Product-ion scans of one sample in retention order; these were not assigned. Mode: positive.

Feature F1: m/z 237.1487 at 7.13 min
peak_mz | relative abundance
237.1486 | 73
219.1384 | 8
191.1432 | 100
175.1120 | 6
173.1326 | 17
149.1325 | 4
149.0963 | 5
135.0805 | 92
133.1012 | 11
131.0858 | 8
121.1012 | 10
119.0857 | 4
117.0699 | 5
109.1012 | 8
107.0856 | 19
95.0856 | 7
93.0699 | 7
91.0541 | 4
83.0493 | 5
81.0701 | 5

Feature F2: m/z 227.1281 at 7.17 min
peak_mz | relative abundance
227.1278 | 12
209.1176 | 5
191.1067 | 19
173.0964 | 8
169.0861 | 59
163.1119 | 18
149.0963 | 36
145.1014 | 10
139.1118 | 6
135.0804 | 17
123.0805 | 100
121.1013 | 35
119.0857 | 5
113.0598 | 12
111.0441 | 10
109.0649 | 35
107.0857 | 9
100.1122 | 12
97.0649 | 5
93.0699 | 4
81.0701 | 4

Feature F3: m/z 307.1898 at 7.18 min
peak_mz | relative abundance
307.1894 | 100
289.1794 | 13
289.1420 | 5
271.1699 | 5
263.1616 | 5
249.1488 | 27
247.1330 | 5
233.1174 | 5
231.1381 | 36
215.1074 | 5
213.1279 | 6
207.1380 | 16
191.1068 | 5
189.1277 | 15
165.0912 | 10
151.0756 | 39
147.1165 | 5
141.0547 | 16
137.0962 | 4
135.0805 | 5
133.1015 | 4
125.0963 | 7
125.0597 | 5
123.0805 | 10
109.1014 | 6
109.0651 | 5
107.0856 | 6
95.0857 | 6

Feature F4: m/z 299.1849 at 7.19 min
peak_mz | relative abundance
299.1867 | 17
281.1747 | 47
263.1641 | 38
253.1798 | 50
245.1536 | 100
235.1693 | 63
217.1589 | 31
193.1591 | 36
189.1640 | 15
177.1277 | 18
175.1480 | 19
159.1169 | 15
155.1070 | 43
153.0908 | 15
143.1069 | 20
137.0962 | 81
135.0806 | 33
127.0754 | 25
125.0964 | 40
119.0859 | 18
111.0806 | 15
111.0443 | 21
109.1014 | 81
109.0651 | 22
107.0856 | 27
97.0648 | 14
95.0858 | 15
83.0857 | 22

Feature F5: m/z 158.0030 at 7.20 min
peak_mz | relative abundance
148.0186 | 4
125.0027 | 100
106.9920 | 37
97.0077 | 47
78.9973 | 6

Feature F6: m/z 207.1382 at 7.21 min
peak_mz | relative abundance
207.1375 | 100
189.1277 | 48
189.0912 | 9
179.1434 | 12
165.1276 | 24
165.0915 | 14
161.1322 | 17
161.0963 | 17
151.0758 | 25
149.0962 | 18
147.1168 | 42
147.0806 | 20
137.0961 | 10
133.1010 | 18
131.0857 | 9
123.1171 | 16
123.0803 | 11
121.1012 | 25
119.0857 | 28
109.1012 | 17
109.0650 | 14
107.0857 | 24
105.0701 | 20
97.0649 | 8
95.0856 | 10
93.0699 | 11
91.0543 | 8
85.0285 | 24

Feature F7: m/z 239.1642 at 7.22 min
peak_mz | relative abundance
239.1624 | 19
221.1543 | 26
221.1172 | 12
203.1432 | 11
193.1591 | 24
193.1223 | 18
179.1433 | 32
179.1071 | 28
175.1482 | 34
175.1121 | 12
163.1115 | 17
161.1328 | 10
161.0964 | 13
137.0598 | 10
135.1169 | 48
133.1014 | 33
123.1169 | 10
123.0805 | 92
121.1013 | 30
119.0857 | 27
109.1014 | 14
109.0652 | 13
107.0858 | 20
105.0701 | 15
99.0441 | 100
95.0856 | 11
93.0700 | 11
81.0702 | 10

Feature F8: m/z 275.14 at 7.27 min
peak_mz | relative abundance
258.1125 | 100
257.1279 | 6
230.1181 | 17
229.1341 | 29
217.1226 | 4
210.9506 | 9
202.1229 | 5
202.0857 | 7
164.0702 | 6
138.0914 | 21
138.0550 | 41

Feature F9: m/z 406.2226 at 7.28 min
peak_mz | relative abundance
388.2126 | 58
356.1863 | 21
312.1599 | 7
304.1541 | 25
272.1275 | 9
228.1022 | 15
85.0650 | 100

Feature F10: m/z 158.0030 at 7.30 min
peak_mz | relative abundance
125.0026 | 100
106.9920 | 37
97.0077 | 44
78.9972 | 7

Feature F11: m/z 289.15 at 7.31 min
peak_mz | relative abundance
257.1286 | 100
242.1053 | 36
240.1016 | 4
229.1339 | 26
229.0981 | 22
228.0892 | 26
212.1075 | 9

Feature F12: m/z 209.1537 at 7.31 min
peak_mz | relative abundance
209.1537 | 64
191.1433 | 100
177.0914 | 13
173.1327 | 96
163.1486 | 14
163.1121 | 27
151.1119 | 21
149.1326 | 23
149.0963 | 37
147.1170 | 85
145.1014 | 33
143.9968 | 17
135.1166 | 12
135.0806 | 27
133.1014 | 31
131.0857 | 71
123.0805 | 49
121.1013 | 29
119.0857 | 22
109.0650 | 20
107.0857 | 36
105.0700 | 44
99.0805 | 32
95.0855 | 15
93.0698 | 23
91.0543 | 26
84.9598 | 38
81.0702 | 24

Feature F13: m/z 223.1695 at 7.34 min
peak_mz | relative abundance
223.1689 | 9
205.1587 | 10
205.1227 | 5
199.9965 | 7
187.1484 | 6
177.1281 | 4
176.9809 | 8
163.1484 | 11
163.1119 | 6
149.0964 | 8
147.1169 | 9
145.1014 | 8
139.1117 | 7
139.0755 | 15
135.1170 | 5
135.0807 | 5
123.1170 | 4
121.1013 | 7
119.0858 | 4
111.0805 | 15
109.1012 | 7
107.0856 | 12
99.0441 | 100
95.0855 | 5
95.0493 | 6
93.0700 | 7
81.0701 | 5

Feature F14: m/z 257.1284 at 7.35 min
peak_mz | relative abundance
257.1298 | 100
242.1053 | 62
241.0973 | 5
229.1337 | 65
229.0984 | 31
228.0888 | 36
227.0828 | 4
214.1091 | 5
212.1069 | 23
211.1331 | 5
201.1395 | 4
200.0947 | 10
197.1177 | 5
197.0828 | 5
193.1597 | 5
184.1122 | 10
179.1072 | 18
165.0912 | 14
161.0962 | 14
140.0682 | 11
139.0755 | 22
137.0963 | 17
129.0909 | 9
119.0854 | 10
109.1012 | 18
107.0856 | 5
95.0856 | 9
85.0648 | 5

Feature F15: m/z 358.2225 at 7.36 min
peak_mz | relative abundance
323.1853 | 18
305.1755 | 14
287.1649 | 4
281.1384 | 5
277.1772 | 4
274.1429 | 4
197.1177 | 12
179.1073 | 10
169.0861 | 100
157.0862 | 19
139.0755 | 87
137.0961 | 13
129.0908 | 5
127.0757 | 4
123.0806 | 17
111.0807 | 4
111.0443 | 6
109.1017 | 9
109.0648 | 33
97.0650 | 11
95.0854 | 5
85.0649 | 17

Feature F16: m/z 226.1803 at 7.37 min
peak_mz | relative abundance
226.1805 | 100
208.1697 | 7
198.1853 | 9
190.1585 | 4
181.1589 | 13
180.1749 | 71
173.1323 | 8
163.1484 | 33
162.0076 | 9
138.1279 | 5
135.1172 | 4
131.0854 | 5
125.0964 | 4
124.1118 | 7
121.1012 | 17
114.0912 | 4
111.0804 | 6
109.1013 | 5
107.0856 | 16
100.0757 | 4
97.1012 | 15
97.0647 | 4
95.0856 | 21
93.0700 | 8
84.9600 | 4
83.0857 | 20
81.0701 | 21
79.0545 | 4

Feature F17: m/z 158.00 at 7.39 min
peak_mz | relative abundance
125.0026 | 100
106.9920 | 35
97.0077 | 44
78.9972 | 6

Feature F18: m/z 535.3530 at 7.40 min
peak_mz | relative abundance
535.3536 | 92
491.3634 | 100
473.3530 | 41
322.2526 | 12
245.1775 | 21
230.1557 | 7
217.1828 | 14
216.1751 | 12
202.1589 | 20

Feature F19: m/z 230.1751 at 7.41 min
peak_mz | relative abundance
198.1490 | 100
180.1384 | 4
170.1540 | 6
163.1118 | 7
153.1275 | 22
152.1435 | 18
135.1169 | 32
107.0856 | 7
97.0649 | 6
93.0700 | 5

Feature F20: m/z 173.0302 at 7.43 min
peak_mz | relative abundance
150.0143 | 100
132.0036 | 18
122.0193 | 60
99.0033 | 10

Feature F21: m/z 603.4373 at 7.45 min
peak_mz | relative abundance
603.4373 | 100
585.4266 | 12
567.4173 | 1
526.3893 | 6
264.2321 | 17
246.2216 | 12
140.1073 | 1
96.0809 | 1

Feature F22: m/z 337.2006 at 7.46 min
peak_mz | relative abundance
337.2000 | 100
319.1895 | 5
305.1738 | 11
235.1330 | 89
207.1380 | 16
191.1432 | 4
189.1276 | 11
175.1121 | 7
165.0892 | 4
151.0755 | 31
129.0546 | 6
123.0805 | 4
97.0285 | 30

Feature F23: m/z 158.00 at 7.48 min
peak_mz | relative abundance
125.0026 | 100
106.9921 | 34
97.0077 | 44
78.9973 | 6

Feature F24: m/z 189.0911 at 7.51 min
peak_mz | relative abundance
189.0911 | 21
166.0294 | 5
161.0963 | 100
145.1014 | 5
143.0857 | 79
128.0622 | 13
121.0285 | 5
105.0700 | 5

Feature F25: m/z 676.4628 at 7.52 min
peak_mz | relative abundance
676.4639 | 89
462.2944 | 100
334.2455 | 11
237.1580 | 10

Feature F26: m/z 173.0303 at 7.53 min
peak_mz | relative abundance
150.0144 | 100
132.0037 | 18
122.0194 | 64
99.0033 | 11

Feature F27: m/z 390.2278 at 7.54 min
peak_mz | relative abundance
372.2175 | 56
340.1916 | 11
288.1593 | 27
256.1333 | 5
85.0650 | 100

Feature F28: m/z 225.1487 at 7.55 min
peak_mz | relative abundance
225.1486 | 32
207.1382 | 33
207.1025 | 7
189.1277 | 7
179.1431 | 22
165.1277 | 11
165.0914 | 9
161.1327 | 35
151.0755 | 4
149.0963 | 9
147.1170 | 10
147.0810 | 5
137.1327 | 5
137.0963 | 20
133.1010 | 4
123.1169 | 14
123.0805 | 9
121.1013 | 100
119.0857 | 16
109.1014 | 16
109.0647 | 6
107.0857 | 12
105.0700 | 8
95.0856 | 10
93.0700 | 7
85.0285 | 9
81.0701 | 11

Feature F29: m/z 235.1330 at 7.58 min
peak_mz | relative abundance
235.1323 | 38
217.1230 | 12
207.1382 | 100
203.0699 | 6
189.1275 | 27
179.1069 | 6
177.0918 | 7
175.1476 | 6
175.1125 | 11
175.0756 | 6
171.1175 | 10
165.1278 | 10
161.1326 | 12
151.0758 | 6
149.0964 | 31
147.1169 | 19
147.0806 | 15
137.0598 | 6
133.1014 | 10
131.0856 | 9
123.0807 | 10
121.1013 | 29
119.0856 | 16
109.0649 | 6
107.0856 | 14
105.0699 | 9
93.0699 | 8
81.0701 | 7

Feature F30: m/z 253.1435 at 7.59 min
peak_mz | relative abundance
253.1424 | 32
235.1332 | 100
217.1227 | 54
207.1381 | 27
195.1016 | 26
193.1224 | 38
189.1277 | 14
177.0911 | 23
175.1120 | 47
165.0910 | 9
157.1015 | 9
149.0963 | 11
147.1171 | 29
137.0965 | 8
137.0596 | 10
135.0807 | 25
133.1014 | 25
123.0805 | 38
121.1012 | 17
119.0855 | 12
113.0600 | 9
109.0649 | 12
107.0856 | 26
105.0704 | 9
99.0442 | 20
95.0856 | 15
93.0700 | 9
81.0701 | 9

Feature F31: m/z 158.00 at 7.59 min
peak_mz | relative abundance
125.0027 | 100
106.9921 | 38
97.0077 | 44
78.9973 | 6

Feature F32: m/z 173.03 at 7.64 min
peak_mz | relative abundance
173.0303 | 4
150.0144 | 100
132.0037 | 19
122.0194 | 62
99.0034 | 11

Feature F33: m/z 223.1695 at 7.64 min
peak_mz | relative abundance
223.1690 | 5
205.1589 | 14
187.1481 | 6
163.1483 | 25
163.0391 | 5
147.1169 | 14
145.1013 | 8
123.1169 | 9
121.1013 | 7
119.0855 | 4
109.1013 | 5
107.0856 | 14
105.0700 | 4
99.0441 | 100
95.0856 | 5
95.0492 | 15
93.0700 | 5
81.0701 | 7

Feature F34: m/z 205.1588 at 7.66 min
peak_mz | relative abundance
205.1590 | 91
187.1484 | 35
163.1483 | 31
163.1120 | 14
161.1328 | 24
159.1171 | 13
149.0964 | 22
147.1170 | 99
145.1014 | 49
135.1169 | 10
135.0806 | 24
133.1015 | 7
131.0857 | 16
123.1169 | 84
123.0806 | 29
121.1013 | 22
121.0650 | 7
119.0857 | 32
109.1013 | 46
109.0649 | 56
107.0856 | 26
105.0700 | 35
97.0648 | 9
95.0856 | 19
95.0492 | 100
93.0700 | 11
91.0543 | 7
81.0701 | 75

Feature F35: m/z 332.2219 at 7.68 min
peak_mz | relative abundance
314.3050 | 28
314.2105 | 14
296.2004 | 100
246.1492 | 21
237.1639 | 8
183.1169 | 11
174.1282 | 16
169.1010 | 15
159.1172 | 8
157.1016 | 18
155.0857 | 12
147.1169 | 9
145.1013 | 18
143.0858 | 17
131.0855 | 20
129.0700 | 13
126.0915 | 9
119.0854 | 11
117.0699 | 8
109.0649 | 11
108.0811 | 16
106.0864 | 10
105.0701 | 26
96.0808 | 26
93.0701 | 18
91.0543 | 16
81.0701 | 18
79.0545 | 12

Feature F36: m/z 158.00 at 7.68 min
peak_mz | relative abundance
148.0185 | 4
125.0026 | 100
106.9920 | 39
97.0077 | 45
78.9972 | 6

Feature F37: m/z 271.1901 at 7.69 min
peak_mz | relative abundance
253.1798 | 15
235.1696 | 13
225.1851 | 9
217.1592 | 24
207.1743 | 10
193.1587 | 8
189.1640 | 29
177.1276 | 7
175.1484 | 10
165.1640 | 7
159.1171 | 8
149.1327 | 100
143.0706 | 6
137.0964 | 6
135.0806 | 9
133.1012 | 8
125.1326 | 9
125.0960 | 5
123.1168 | 7
121.1011 | 8
119.0857 | 18
115.0754 | 16
111.0805 | 7
109.1013 | 65
107.0855 | 16
97.0650 | 8
95.0856 | 14
83.0857 | 12

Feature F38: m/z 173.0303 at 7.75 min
peak_mz | relative abundance
173.0303 | 4
150.0144 | 100
132.0037 | 19
122.0194 | 64
99.0033 | 11

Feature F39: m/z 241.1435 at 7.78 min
peak_mz | relative abundance
199.9708 | 6
191.1069 | 13
183.1018 | 79
173.0965 | 9
163.1119 | 17
151.0755 | 7
149.0963 | 37
145.1016 | 11
141.0912 | 13
139.1118 | 6
127.0754 | 18
123.0805 | 100
121.1013 | 30
109.0649 | 48
99.0442 | 33
95.0492 | 8
93.0699 | 5

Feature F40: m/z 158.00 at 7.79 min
peak_mz | relative abundance
125.0026 | 100
106.9920 | 36
97.0077 | 44
78.9972 | 5

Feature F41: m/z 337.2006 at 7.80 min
peak_mz | relative abundance
337.2000 | 100
319.1899 | 6
319.1533 | 3
305.1732 | 8
277.1784 | 4
273.1843 | 4
235.1331 | 64
231.1008 | 3
217.1225 | 5
207.1384 | 13
189.1276 | 5
179.1064 | 4
179.0697 | 3
175.1115 | 4
161.0957 | 3
151.0757 | 26
137.0968 | 3
129.0549 | 3
123.0804 | 6
109.0649 | 4
97.0286 | 20

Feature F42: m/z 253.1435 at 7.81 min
peak_mz | relative abundance
253.1433 | 24
235.1331 | 100
217.1586 | 5
217.1227 | 61
195.1017 | 20
193.1225 | 33
189.1276 | 7
177.0913 | 27
175.1120 | 46
165.1276 | 4
165.0912 | 4
159.0808 | 8
157.1015 | 7
149.0964 | 6
147.1169 | 21
135.0805 | 25
133.1013 | 21
123.0805 | 29
121.1011 | 6
119.0857 | 4
109.0649 | 7
107.0856 | 20
99.0442 | 16
95.0856 | 5

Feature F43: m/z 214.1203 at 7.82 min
peak_mz | relative abundance
214.1205 | 48
167.9512 | 7
154.0934 | 5
150.0144 | 28
149.9406 | 100
138.0802 | 6
131.9299 | 29
122.0199 | 5
119.0853 | 4
105.0133 | 4
83.0859 | 5

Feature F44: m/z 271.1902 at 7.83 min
peak_mz | relative abundance
253.1800 | 15
235.1696 | 19
225.1851 | 10
217.1592 | 31
207.1752 | 11
193.1589 | 8
189.1640 | 30
177.1278 | 7
175.1483 | 9
165.1641 | 9
159.1172 | 8
149.1327 | 100
143.0708 | 8
137.0965 | 8
135.0805 | 13
133.1013 | 11
125.0961 | 7
123.1168 | 7
121.1013 | 12
119.0856 | 21
115.0755 | 22
109.1013 | 74
107.0857 | 17
101.0599 | 8
97.0649 | 9
95.0856 | 18
83.0858 | 12
81.0701 | 7

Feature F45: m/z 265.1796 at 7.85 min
peak_mz | relative abundance
265.1796 | 100
247.1694 | 10
247.1336 | 6
233.1543 | 11
215.1432 | 12
205.1592 | 29
205.1229 | 9
191.1069 | 6
189.1278 | 10
187.1484 | 53
173.1331 | 5
159.1171 | 8
147.1169 | 9
147.0806 | 5
145.1014 | 28
135.0807 | 7
133.1013 | 13
131.0857 | 17
123.0806 | 5
121.1012 | 7
119.0859 | 8
109.1015 | 6
107.0857 | 12
105.0699 | 9
97.0649 | 5
95.0855 | 8
93.0700 | 8
81.0701 | 9

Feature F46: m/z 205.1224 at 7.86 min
peak_mz | relative abundance
205.1226 | 100
187.1485 | 12
187.1116 | 4
177.1276 | 4
163.1485 | 5
163.1121 | 14
161.1328 | 10
159.1173 | 13
159.0812 | 8
149.0962 | 6
147.1170 | 9
145.1012 | 15
135.1171 | 4
135.0804 | 3
133.1014 | 5
131.0854 | 10
123.0807 | 4
121.1012 | 9
119.0856 | 14
113.9637 | 5
109.1009 | 3
107.0858 | 10
105.0700 | 10
95.0855 | 5
93.0698 | 5
91.0543 | 5
85.0286 | 13
81.0700 | 3

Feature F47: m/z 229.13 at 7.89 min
peak_mz | relative abundance
229.1338 | 12
211.1256 | 11
184.1123 | 100
129.0699 | 72

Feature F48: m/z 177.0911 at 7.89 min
peak_mz | relative abundance
177.0912 | 72
159.0807 | 100
131.0857 | 14

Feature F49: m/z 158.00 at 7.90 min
peak_mz | relative abundance
125.0026 | 100
106.9921 | 38
97.0077 | 47
78.9973 | 7

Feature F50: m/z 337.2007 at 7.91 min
peak_mz | relative abundance
337.1997 | 100
319.1879 | 6
305.1727 | 9
279.1559 | 6
235.1331 | 79
217.1227 | 4
207.1385 | 11
189.1275 | 10
175.1114 | 4
161.0961 | 4
151.0755 | 31
149.0963 | 3
129.0542 | 4
123.0806 | 6
109.0646 | 3
97.0285 | 22

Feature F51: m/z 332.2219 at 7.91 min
peak_mz | relative abundance
332.2222 | 100
291.1560 | 5
248.1646 | 45
230.1544 | 6
126.0917 | 5
85.0650 | 85

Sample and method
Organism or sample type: Pseudo-nitzschia multiseries
MS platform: Q-Exactive
Extract: filtered (DOM)
Material: culture dissolved organic matter
Dataset: Pseudonitzschia Metabolomes
